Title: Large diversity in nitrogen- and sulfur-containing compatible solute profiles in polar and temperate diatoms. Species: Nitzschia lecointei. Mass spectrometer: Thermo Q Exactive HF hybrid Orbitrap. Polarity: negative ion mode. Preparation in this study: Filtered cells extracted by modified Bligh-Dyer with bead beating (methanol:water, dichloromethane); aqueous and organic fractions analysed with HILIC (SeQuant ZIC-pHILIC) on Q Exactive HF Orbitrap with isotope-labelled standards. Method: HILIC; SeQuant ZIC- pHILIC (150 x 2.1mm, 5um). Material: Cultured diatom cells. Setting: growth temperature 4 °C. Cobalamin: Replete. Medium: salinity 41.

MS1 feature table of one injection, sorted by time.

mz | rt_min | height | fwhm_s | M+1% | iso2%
96.933 | 13.62 | 5.1e5 | 17 | - | -
97.029 | 13.62 | 4.9e5 | 20 | - | -
213.073 | 13.62 | 4.4e5 | 19 | - | -
95.951 | 13.64 | 6.0e5 | 16 | - | -
97.047 | 13.65 | 6.3e5 | 15 | - | -
60.957 | 13.65 | 3.5e5 | 55 | - | -
60.947 | 13.67 | 4.6e5 | 21 | - | -
61.027 | 13.67 | 4.0e5 | 23 | - | -
61.036 | 13.67 | 3.3e5 | 36 | - | -
227.424 | 13.72 | 5.0e5 | 10 | - | -
581.050 | 13.73 | 6.1e5 | 9 | - | -
232.874 | 13.75 | 4.6e5 | 19 | - | -
255.233 | 13.75 | 3.4e5 | 96 | - | -
148.051 | 13.77 | 6.6e5 | 14 | - | -
171.067 | 13.77 | 6.0e5 | 9 | - | -
134.035 | 13.77 | 5.9e5 | 14 | - | -
121.051 | 13.77 | 5.7e5 | 9 | - | -
163.062 | 13.77 | 5.6e5 | 14 | - | -
130.040 | 13.77 | 5.4e5 | 6 | - | -
157.051 | 13.77 | 5.4e5 | 8 | - | -
150.066 | 13.77 | 4.4e5 | 14 | - | -
123.055 | 13.77 | 4.1e5 | 14 | - | -
159.067 | 13.77 | 3.5e5 | 10 | - | -
215.074 | 13.80 | 3.3e5 | 5 | - | -
60.869 | 13.83 | 6.1e5 | 14 | - | -
337.906 | 13.83 | 2.2e5 | 33 | - | -
107.024 | 13.86 | 4.0e5 | 4 | - | -
133.051 | 13.86 | 3.0e5 | 10 | - | -
173.083 | 13.86 | 1.4e5 | 12 | - | -
281.045 | 13.86 | 1.3e5 | 9 | - | -
275.089 | 13.87 | 2.8e5 | 9 | - | -
259.023 | 13.90 | 2.7e5 | 34 | - | -
434.814 | 13.90 | 2.1e5 | 10 | - | -
61.017 | 13.92 | 3.3e5 | 14 | - | -
196.885 | 13.92 | 2.4e5 | 15 | - | -
61.036 | 13.94 | 3.0e5 | 22 | - | -
117.018 | 13.94 | 1.8e5 | 21 | - | -
114.055 | 13.94 | 1.2e5 | 29 | - | -
61.115 | 13.95 | 6.0e5 | 46 | - | -
60.869 | 13.95 | 6.0e5 | 19 | - | -
60.967 | 13.95 | 5.7e5 | 10 | - | -
137.035 | 13.95 | 1.5e5 | 10 | - | -
60.973 | 13.95 | 1.5e5 | 5 | - | -
261.073 | 13.97 | 2.8e5 | 11 | - | -
61.010 | 13.97 | 1.7e5 | 17 | - | -
87.019 | 13.97 | 1.3e5 | 7 | - | -
165.040 | 13.98 | 5.4e5 | 44 | - | -
209.030 | 13.98 | 3.4e5 | 20 | - | -
288.988 | 13.98 | 3.1e5 | 5 | - | -
60.957 | 13.98 | 2.1e5 | 7 | - | -
149.008 | 13.98 | 1.8e5 | 38 | - | -
227.425 | 14.00 | 2.3e5 | 38 | - | -
294.994 | 14.01 | 2.1e5 | 8 | - | -
114.995 | 14.01 | 1.5e5 | 9 | - | -
133.013 | 14.03 | 2.3e5 | 17 | - | -
123.901 | 14.03 | 1.5e5 | 9 | - | -
146.024 | 14.03 | 9.5e4 | 7 | - | -
231.000 | 14.05 | 3.0e5 | 11 | - | -
126.988 | 14.05 | 2.9e5 | 18 | - | -
147.029 | 14.05 | 1.1e5 | 14 | - | -
214.987 | 14.06 | 1.4e5 | 11 | - | -
115.075 | 14.06 | 1.4e5 | 50 | - | -
87.008 | 14.08 | 3.0e5 | 22 | - | -
100.003 | 14.08 | 7.8e4 | 6 | - | -
90.009 | 14.09 | 6.3e5 | 15 | - | -
175.062 | 14.09 | 4.3e5 | 15 | - | -
93.008 | 14.09 | 3.8e5 | 14 | - | -
133.040 | 14.09 | 2.6e5 | 15 | - | -
146.035 | 14.09 | 2.5e5 | 13 | - | -
115.039 | 14.09 | 1.3e5 | 8 | - | -
85.028 | 14.11 | 1.7e5 | 33 | - | -
114.019 | 14.13 | 2.7e5 | 10 | - | -
173.083 | 14.13 | 2.1e5 | 14 | - | -
611.145 | 14.13 | 2.0e5 | 11 | - | -
96.056 | 14.13 | 1.8e5 | 16 | - | -
60.979 | 14.14 | 2.6e5 | 30 | - | -
128.967 | 14.14 | 1.6e5 | 23 | - | -
101.060 | 14.14 | 1.2e5 | 21 | - | -
129.018 | 14.16 | 2.2e5 | 18 | - | -
96.976 | 14.16 | 1.3e5 | 10 | - | -
82.040 | 14.17 | 6.1e5 | 10 | - | -
66.009 | 14.17 | 5.9e5 | 10 | - | -
86.024 | 14.17 | 4.9e5 | 9 | - | -
149.046 | 14.17 | 4.3e5 | 7 | - | -
177.078 | 14.17 | 4.1e5 | 6 | - | -
65.997 | 14.17 | 3.9e5 | 12 | - | -
99.019 | 14.17 | 3.9e5 | 7 | - | -
108.019 | 14.17 | 3.8e5 | 12 | - | -
121.040 | 14.17 | 3.7e5 | 17 | - | -
138.066 | 14.17 | 3.4e5 | 10 | - | -
97.040 | 14.17 | 2.8e5 | 14 | - | -
76.003 | 14.17 | 2.7e5 | 7 | - | -
213.074 | 14.17 | 2.7e5 | 10 | - | -
108.056 | 14.17 | 2.4e5 | 9 | - | -
184.062 | 14.17 | 2.2e5 | 12 | - | -
125.035 | 14.17 | 2.2e5 | 21 | - | -
111.019 | 14.17 | 2.0e5 | 10 | - | -
134.071 | 14.17 | 1.9e5 | 14 | - | -
165.078 | 14.17 | 1.8e5 | 9 | - | -
100.039 | 14.17 | 1.7e5 | 6 | - | -
191.093 | 14.17 | 1.7e5 | 7 | - | -
166.062 | 14.17 | 1.5e5 | 13 | - | -
87.019 | 14.17 | 1.3e5 | 10 | - | -
225.089 | 14.17 | 1.3e5 | 7 | - | -
160.062 | 14.17 | 1.3e5 | 14 | - | -
339.904 | 14.17 | 1.2e5 | 9 | - | -
135.067 | 14.17 | 1.0e5 | 12 | - | -
157.051 | 14.19 | 6.8e5 | 10 | - | -
163.062 | 14.19 | 5.7e5 | 10 | - | -
81.045 | 14.19 | 5.5e5 | 11 | - | -
150.066 | 14.19 | 5.2e5 | 26 | - | -
123.055 | 14.19 | 5.2e5 | 11 | - | -
133.051 | 14.19 | 4.8e5 | 6 | - | -
173.009 | 14.19 | 4.6e5 | 16 | - | -
107.024 | 14.19 | 4.4e5 | 10 | - | -
124.051 | 14.19 | 4.3e5 | 9 | - | -
110.035 | 14.19 | 4.2e5 | 9 | - | -
162.067 | 14.19 | 4.0e5 | 11 | - | -
111.055 | 14.19 | 3.5e5 | 7 | - | -
146.072 | 14.19 | 2.9e5 | 15 | - | -
137.035 | 14.19 | 2.8e5 | 9 | - | -
216.089 | 14.19 | 2.0e5 | 14 | - | -
152.046 | 14.19 | 1.6e5 | 13 | - | -
113.035 | 14.19 | 1.5e5 | 17 | - | -
114.935 | 14.19 | 1.5e5 | 18 | - | -
150.030 | 14.19 | 1.4e5 | 8 | - | -
174.078 | 14.19 | 1.2e5 | 7 | - | -
84.019 | 14.19 | 9.4e4 | 7 | - | -
95.024 | 14.21 | 4.2e5 | 10 | - | -
173.046 | 14.21 | 2.5e5 | 14 | - | -
190.073 | 14.21 | 2.1e5 | 15 | - | -
158.046 | 14.21 | 1.6e5 | 7 | - | -
127.050 | 14.21 | 1.5e5 | 13 | - | -
61.027 | 14.22 | 2.7e5 | 26 | - | -
554.124 | 14.22 | 2.4e5 | 12 | - | -
69.008 | 14.22 | 2.3e5 | 10 | - | -
123.901 | 14.22 | 1.1e5 | 9 | - | -
283.637 | 14.22 | 9.4e4 | 14 | - | -
155.036 | 14.22 | 8.1e4 | 12 | - | -
206.163 | 14.24 | 1.3e5 | 9 | - | -
238.879 | 14.24 | 1.1e5 | 22 | - | -
60.957 | 14.25 | 2.0e5 | 7 | - | -
228.070 | 14.25 | 1.2e5 | 8 | - | -
189.078 | 14.27 | 3.6e5 | 12 | - | -
144.056 | 14.27 | 3.2e5 | 14 | - | -
187.062 | 14.27 | 2.8e5 | 15 | - | -
160.051 | 14.27 | 2.2e5 | 25 | - | -
108.039 | 14.27 | 1.7e5 | 14 | - | -
171.067 | 14.29 | 7.0e5 | 5 | - | -
159.067 | 14.29 | 5.0e5 | 11 | - | -
186.078 | 14.29 | 4.4e5 | 16 | - | -
198.078 | 14.29 | 2.5e5 | 15 | - | -
202.073 | 14.29 | 2.2e5 | 25 | - | -
135.055 | 14.29 | 1.8e5 | 22 | - | -
73.028 | 14.29 | 1.3e5 | 15 | - | -
61.017 | 14.30 | 2.1e5 | 8 | - | -
148.961 | 14.33 | 1.2e5 | 11 | - | -
175.024 | 14.35 | 2.3e5 | 11 | - | -
141.001 | 14.35 | 1.6e5 | 36 | - | -
112.998 | 14.37 | 1.4e5 | 39 | - | -
157.051 | 14.38 | 5.3e5 | 9 | - | -
214.080 | 14.38 | 2.3e5 | 53 | - | -
101.023 | 14.38 | 1.6e5 | 33 | - | -
166.061 | 14.38 | 1.2e5 | 9 | - | -
95.979 | 14.40 | 1.7e5 | 71 | - | -
152.046 | 14.40 | 1.5e5 | 9 | - | -
174.067 | 14.40 | 1.4e5 | 5 | - | -
164.046 | 14.40 | 1.3e5 | 7 | - | -
87.019 | 14.40 | 1.3e5 | 10 | - | -
240.871 | 14.43 | 2.4e5 | 24 | - | -
89.013 | 14.43 | 1.7e5 | 8 | - | -
61.010 | 14.43 | 1.6e5 | 11 | - | -
117.928 | 14.43 | 1.6e5 | 43 | - | -
209.009 | 14.43 | 1.4e5 | 14 | - | -
100.039 | 14.43 | 1.3e5 | 9 | - | -
128.967 | 14.43 | 9.0e4 | 13 | - | -
127.050 | 14.43 | 8.3e4 | 5 | - | -
90.009 | 14.45 | 4.2e5 | 6 | - | -
133.051 | 14.45 | 4.1e5 | 11 | - | -
175.062 | 14.45 | 4.0e5 | 9 | - | -
147.067 | 14.45 | 3.7e5 | 7 | - | -
172.062 | 14.45 | 2.5e5 | 8 | - | -
201.078 | 14.45 | 1.8e5 | 23 | - | -
94.029 | 14.45 | 1.6e5 | 11 | - | -
134.071 | 14.45 | 1.5e5 | 7 | - | -
119.060 | 14.45 | 1.3e5 | 7 | - | -
156.942 | 14.45 | 1.1e5 | 9 | - | -
108.039 | 14.45 | 9.9e4 | 6 | - | -
238.870 | 14.48 | 2.2e5 | 11 | - | -
61.003 | 14.49 | 2.8e5 | 10 | - | -
818.263 | 14.49 | 2.5e5 | 7 | - | -
117.018 | 14.49 | 2.0e5 | 17 | - | -
234.872 | 14.49 | 1.7e5 | 25 | - | -
73.028 | 14.49 | 1.2e5 | 9 | - | -
132.029 | 14.49 | 7.7e4 | 8 | - | -
237.871 | 14.51 | 1.6e5 | 27 | - | -
171.011 | 14.51 | 1.3e5 | 34 | - | -
60.959 | 14.53 | 1.8e5 | 6 | - | -
133.013 | 14.53 | 1.3e5 | 26 | - | -
72.008 | 14.53 | 1.2e5 | 9 | - | -
61.027 | 14.54 | 2.6e5 | 18 | - | -
60.979 | 14.54 | 2.6e5 | 25 | - | -
61.009 | 14.54 | 1.7e5 | 7 | - | -
60.967 | 14.56 | 5.1e5 | 13 | - | -
61.018 | 14.56 | 3.6e5 | 14 | - | -
123.901 | 14.56 | 1.3e5 | 12 | - | -
283.637 | 14.56 | 9.0e4 | 8 | - | -
60.947 | 14.57 | 2.8e5 | 9 | - | -
176.932 | 14.57 | 2.6e5 | 13 | - | -
61.036 | 14.57 | 2.4e5 | 31 | - | -
192.513 | 14.57 | 1.5e5 | 9 | - | -
269.993 | 14.57 | 1.3e5 | 4 | - | -
114.935 | 14.57 | 1.2e5 | 11 | - | -
899.289 | 14.59 | 2.1e5 | 10 | - | -
386.034 | 14.60 | 2.7e5 | 7 | - | -
60.974 | 14.60 | 1.9e5 | 20 | - | -
87.044 | 14.63 | 1.2e5 | 7 | - | -
131.035 | 14.67 | 6.5e5 | 5 | - | -
148.051 | 14.67 | 6.0e5 | 7 | - | -
121.051 | 14.67 | 5.2e5 | 6 | - | -
130.040 | 14.67 | 4.9e5 | 5 | - | -
120.056 | 14.67 | 4.8e5 | 6 | - | -
157.051 | 14.67 | 4.4e5 | 5 | - | -
171.067 | 14.67 | 4.0e5 | 8 | - | -
118.040 | 14.67 | 4.0e5 | 5 | - | -
186.078 | 14.67 | 3.3e5 | 4 | - | -
146.071 | 14.67 | 1.8e5 | 22 | - | -
136.051 | 14.68 | 6.4e5 | 5 | - | -
133.051 | 14.68 | 4.8e5 | 6 | - | -
93.008 | 14.68 | 2.9e5 | 8 | - | -
114.055 | 14.68 | 1.4e5 | 23 | - | -
214.079 | 14.68 | 1.3e5 | 8 | - | -
84.008 | 14.68 | 1.3e5 | 20 | - | -
100.039 | 14.68 | 1.0e5 | 13 | - | -
283.265 | 14.70 | 3.1e5 | 91 | - | -
61.005 | 14.70 | 2.2e5 | 20 | - | -
210.908 | 14.70 | 1.2e5 | 11 | - | -
149.008 | 14.71 | 8.0e4 | 14 | - | -
114.935 | 14.73 | 1.3e5 | 13 | - | -
125.035 | 14.75 | 1.9e5 | 8 | - | -
234.923 | 14.75 | 1.3e5 | 6 | - | -
61.027 | 14.76 | 2.4e5 | 24 | - | -
172.976 | 14.76 | 1.9e5 | 32 | - | -
227.423 | 14.78 | 1.8e5 | 11 | - | -
101.060 | 14.78 | 1.1e5 | 12 | - | -
61.005 | 14.79 | 2.5e5 | 6 | - | -
183.067 | 14.79 | 1.2e5 | 7 | - | -
194.905 | 14.81 | 2.2e5 | 32 | - | -
60.973 | 14.82 | 1.9e5 | 32 | - | -
171.012 | 14.82 | 1.5e5 | 12 | - | -
146.024 | 14.82 | 8.6e4 | 11 | - | -
61.017 | 14.84 | 5.3e5 | 6 | - | -
112.998 | 14.84 | 1.5e5 | 55 | - | -
186.078 | 14.85 | 3.3e5 | 6 | - | -
61.009 | 14.87 | 1.6e5 | 19 | - | -
238.879 | 14.87 | 1.1e5 | 5 | - | -
174.067 | 14.87 | 7.1e4 | 9 | - | -
122.035 | 14.88 | 5.7e5 | 4 | - | -
111.019 | 14.88 | 2.3e5 | 32 | - | -
152.917 | 14.88 | 1.3e5 | 8 | - | -
60.974 | 14.90 | 1.4e5 | 17 | - | -
115.075 | 14.92 | 1.4e5 | 47 | - | -
60.869 | 14.93 | 5.3e5 | 29 | - | -
61.115 | 14.93 | 5.0e5 | 12 | - | -
214.081 | 14.93 | 2.8e5 | 28 | - | -
61.010 | 14.93 | 1.7e5 | 26 | - | -
107.037 | 14.95 | 1.3e5 | 12 | - | -
72.992 | 14.95 | 1.2e5 | 10 | - | -
96.969 | 14.95 | 1.1e5 | 15 | - | -
131.035 | 14.99 | 7.0e5 | 9 | - | -
122.035 | 14.99 | 6.1e5 | 6 | - | -
60.979 | 14.99 | 3.3e5 | 19 | - | -
90.009 | 14.99 | 3.1e5 | 9 | - | -
133.040 | 14.99 | 2.4e5 | 6 | - | -
172.062 | 14.99 | 2.4e5 | 6 | - | -
187.062 | 14.99 | 2.4e5 | 9 | - | -
160.051 | 14.99 | 2.3e5 | 24 | - | -
173.046 | 14.99 | 2.1e5 | 21 | - | -
135.055 | 14.99 | 1.7e5 | 7 | - | -
210.078 | 14.99 | 1.7e5 | 6 | - | -
76.003 | 14.99 | 1.6e5 | 5 | - | -
94.029 | 14.99 | 1.6e5 | 16 | - | -
164.046 | 14.99 | 1.4e5 | 17 | - | -
201.078 | 14.99 | 1.4e5 | 7 | - | -
108.039 | 14.99 | 1.4e5 | 13 | - | -
89.013 | 14.99 | 1.2e5 | 11 | - | -
191.093 | 14.99 | 1.2e5 | 27 | - | -
100.003 | 14.99 | 8.6e4 | 7 | - | -
60.967 | 15.01 | 6.6e5 | 8 | - | -
189.078 | 15.01 | 3.1e5 | 25 | - | -
65.013 | 15.02 | 7.1e5 | 7 | - | -
148.051 | 15.02 | 6.8e5 | 22 | - | -
68.013 | 15.02 | 6.5e5 | 6 | - | -
98.955 | 15.02 | 5.1e5 | 17 | - | -
82.040 | 15.02 | 4.9e5 | 6 | - | -
149.046 | 15.02 | 3.3e5 | 6 | - | -
65.997 | 15.02 | 3.0e5 | 5 | - | -
162.067 | 15.02 | 2.9e5 | 8 | - | -
67.029 | 15.02 | 1.9e5 | 6 | - | -
161.046 | 15.02 | 1.7e5 | 10 | - | -
150.030 | 15.02 | 1.5e5 | 7 | - | -
225.089 | 15.02 | 1.1e5 | 8 | - | -
138.030 | 15.02 | 1.1e5 | 9 | - | -
139.050 | 15.02 | 9.9e4 | 9 | - | -
87.019 | 15.04 | 1.7e5 | 58 | - | -
60.947 | 15.05 | 3.1e5 | 32 | - | -
114.935 | 15.05 | 1.5e5 | 30 | - | -
227.427 | 15.07 | 2.0e5 | 18 | - | -
133.984 | 15.07 | 1.3e5 | 7 | - | -
234.923 | 15.07 | 9.5e4 | 4 | - | -
166.054 | 15.09 | 1.9e5 | 61 | - | -
123.901 | 15.09 | 1.2e5 | 22 | - | -
100.039 | 15.10 | 1.1e5 | 10 | - | -
61.027 | 15.12 | 3.2e5 | 7 | - | -
227.423 | 15.15 | 1.2e5 | 5 | - | -
134.035 | 15.16 | 7.0e5 | 5 | - | -
134.071 | 15.16 | 1.8e5 | 14 | - | -
91.021 | 15.16 | 1.5e5 | 114 | - | -
100.003 | 15.21 | 8.9e4 | 6 | - | -
157.051 | 15.22 | 6.1e5 | 13 | - | -
146.071 | 15.22 | 2.9e5 | 18 | - | -
110.043 | 15.22 | 2.1e5 | 10 | - | -
101.023 | 15.22 | 1.9e5 | 25 | - | -
173.046 | 15.22 | 1.9e5 | 6 | - | -
110.024 | 15.22 | 1.3e5 | 6 | - | -
96.056 | 15.24 | 1.8e5 | 12 | - | -
117.928 | 15.24 | 1.2e5 | 14 | - | -
72.992 | 15.24 | 1.1e5 | 16 | - | -
283.637 | 15.24 | 1.1e5 | 8 | - | -
173.083 | 15.26 | 2.2e5 | 14 | - | -
292.650 | 15.26 | 1.4e5 | 10 | - | -
146.054 | 15.27 | 1.0e5 | 6 | - | -
61.027 | 15.29 | 3.5e5 | 37 | - | -
214.080 | 15.29 | 2.4e5 | 7 | - | -
171.011 | 15.29 | 1.4e5 | 60 | - | -
88.987 | 15.29 | 9.9e4 | 11 | - | -
76.969 | 15.30 | 3.3e5 | 91 | - | -
458.249 | 15.30 | 1.8e5 | 15 | - | -
114.055 | 15.30 | 1.3e5 | 24 | - | -
206.952 | 15.30 | 1.0e5 | 10 | - | -
238.948 | 15.30 | 9.7e4 | 9 | - | -
108.019 | 15.32 | 7.0e5 | 6 | - | -
107.024 | 15.32 | 6.9e5 | 4 | - | -
118.040 | 15.32 | 6.7e5 | 10 | - | -
105.045 | 15.32 | 6.5e5 | 8 | - | -
65.997 | 15.32 | 6.5e5 | 6 | - | -
159.067 | 15.32 | 6.3e5 | 5 | - | -
150.066 | 15.32 | 6.0e5 | 4 | - | -
171.067 | 15.32 | 5.6e5 | 14 | - | -
95.024 | 15.32 | 5.4e5 | 4 | - | -
110.035 | 15.32 | 5.4e5 | 9 | - | -
124.051 | 15.32 | 4.6e5 | 4 | - | -
121.040 | 15.32 | 4.5e5 | 23 | - | -
177.078 | 15.32 | 4.3e5 | 10 | - | -
125.035 | 15.32 | 3.6e5 | 12 | - | -
97.040 | 15.32 | 3.5e5 | 10 | - | -
111.019 | 15.32 | 3.1e5 | 8 | - | -
137.035 | 15.32 | 3.1e5 | 3 | - | -
116.024 | 15.32 | 2.9e5 | 6 | - | -
202.073 | 15.32 | 2.5e5 | 31 | - | -
140.046 | 15.32 | 2.4e5 | 13 | - | -
190.073 | 15.32 | 2.3e5 | 13 | - | -
198.078 | 15.32 | 2.3e5 | 14 | - | -
201.078 | 15.32 | 2.0e5 | 6 | - | -
152.046 | 15.32 | 1.9e5 | 18 | - | -
138.030 | 15.32 | 1.8e5 | 6 | - | -
108.056 | 15.32 | 1.8e5 | 6 | - | -
164.046 | 15.32 | 1.4e5 | 6 | - | -
87.044 | 15.33 | 1.2e5 | 19 | - | -
60.869 | 15.35 | 5.1e5 | 10 | - | -
60.974 | 15.35 | 1.6e5 | 27 | - | -
206.163 | 15.36 | 1.1e5 | 6 | - | -
157.051 | 15.39 | 5.2e5 | 6 | - | -
173.046 | 15.39 | 2.4e5 | 18 | - | -
122.035 | 15.41 | 6.5e5 | 4 | - | -
123.055 | 15.41 | 5.6e5 | 6 | - | -
175.062 | 15.41 | 4.6e5 | 11 | - | -
107.043 | 15.41 | 4.5e5 | 17 | - | -
124.051 | 15.41 | 4.0e5 | 4 | - | -
186.078 | 15.41 | 3.7e5 | 6 | - | -
187.062 | 15.41 | 2.5e5 | 6 | - | -
97.040 | 15.41 | 2.5e5 | 4 | - | -
144.056 | 15.41 | 2.4e5 | 12 | - | -
134.071 | 15.41 | 1.6e5 | 12 | - | -
64.000 | 15.41 | 1.4e5 | 16 | - | -
110.024 | 15.41 | 1.1e5 | 6 | - | -
60.979 | 15.43 | 2.0e5 | 32 | - | -
61.998 | 15.44 | 2.1e5 | 12 | - | -
115.039 | 15.44 | 1.8e5 | 80 | - | -
100.039 | 15.44 | 1.2e5 | 7 | - | -
61.017 | 15.46 | 4.7e5 | 8 | - | -
292.650 | 15.46 | 1.5e5 | 5 | - | -
61.002 | 15.52 | 5.3e5 | 7 | - | -
148.952 | 15.53 | 1.1e5 | 6 | - | -
133.984 | 15.53 | 1.0e5 | 34 | - | -
121.028 | 15.55 | 3.9e5 | 13 | - | -
133.059 | 15.55 | 1.3e5 | 14 | - | -
114.055 | 15.55 | 8.5e4 | 10 | - | -
121.051 | 15.56 | 6.6e5 | 6 | - | -
130.040 | 15.56 | 6.5e5 | 7 | - | -
